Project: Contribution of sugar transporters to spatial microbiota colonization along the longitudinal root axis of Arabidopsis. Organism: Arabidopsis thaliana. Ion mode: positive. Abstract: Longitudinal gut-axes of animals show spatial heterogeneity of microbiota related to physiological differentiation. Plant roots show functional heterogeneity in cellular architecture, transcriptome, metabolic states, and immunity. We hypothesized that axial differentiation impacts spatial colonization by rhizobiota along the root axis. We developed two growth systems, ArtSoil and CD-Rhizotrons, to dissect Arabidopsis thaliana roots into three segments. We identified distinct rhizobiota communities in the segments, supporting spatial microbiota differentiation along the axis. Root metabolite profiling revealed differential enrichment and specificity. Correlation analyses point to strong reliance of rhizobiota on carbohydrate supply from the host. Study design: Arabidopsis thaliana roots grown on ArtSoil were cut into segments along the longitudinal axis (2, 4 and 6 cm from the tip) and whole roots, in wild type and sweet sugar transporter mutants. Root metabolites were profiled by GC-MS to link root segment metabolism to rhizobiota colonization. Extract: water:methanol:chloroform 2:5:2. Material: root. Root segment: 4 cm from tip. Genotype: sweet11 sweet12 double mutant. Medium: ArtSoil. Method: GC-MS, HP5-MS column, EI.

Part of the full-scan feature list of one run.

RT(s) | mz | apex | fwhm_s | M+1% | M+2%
546 | 429.1 | 2.1e4 | 1 | 46 | -
567 | 73.1 | 3.7e4 | 2 | - | -
567 | 221.1 | 3.5e4 | 1 | 24 | 12
567 | 281.0 | 1.8e4 | 2 | 28 | 19
570 | 215.1 | 6.1e4 | 1 | 18 | 6
571 | 73.1 | 5.9e4 | 2 | 9 | -
571 | 145.1 | 3.8e5 | 1 | 9 | -
571 | 115.1 | 3.7e5 | 1 | 9 | 11
571 | 97.1 | 3.4e5 | 1 | 9 | 3
571 | 127.1 | 2.0e5 | 1 | - | -
571 | 129.1 | 1.4e5 | 1 | 12 | 17
571 | 69.1 | 1.1e5 | 2 | - | -
571 | 111.1 | 8.0e4 | 1 | 11 | 28
571 | 128.1 | 7.6e4 | 1 | - | -
571 | 109.1 | 6.9e4 | 1 | - | -
571 | 72.1 | 4.7e4 | 1 | - | -
571 | 71.1 | 4.4e4 | 1 | - | -
571 | 83.1 | 3.2e4 | 1 | - | -
571 | 87.1 | 2.9e4 | 1 | 8 | 22
571 | 201.2 | 2.5e4 | 1 | 16 | 3
571 | 114.1 | 2.3e4 | 1 | - | -
571 | 85.1 | 2.3e4 | 1 | - | -
571 | 84.1 | 2.2e4 | 1 | - | -
576 | 193.1 | 9.5e4 | 1 | 16 | 6
576 | 119.0 | 5.5e4 | 2 | 9 | 2
576 | 91.1 | 2.4e4 | 1 | 10 | -
576 | 149.1 | 6.0e4 | 1 | 15 | 10
576 | 204.1 | 2.6e5 | 1 | 20 | 9
576 | 218.1 | 1.5e5 | 1 | 20 | 9
576 | 73.1 | 9.9e4 | 2 | 10 | -
576 | 100.1 | 3.0e4 | 1 | 15 | 7
576 | 188.1 | 2.4e4 | 1 | - | -
576 | 278.1 | 1.9e4 | 1 | 25 | 14
579 | 156.1 | 3.7e4 | 1 | 15 | 5
590 | 201.1 | 2.3e4 | 1 | 19 | 7
594 | 218.1 | 9.7e4 | 2 | - | -
594 | 219.1 | 9.1e4 | 2 | 24 | 11
594 | 73.1 | 8.0e4 | 2 | 10 | -
594 | 117.1 | 5.3e4 | 2 | 11 | 6
594 | 291.1 | 4.1e4 | 1 | - | -
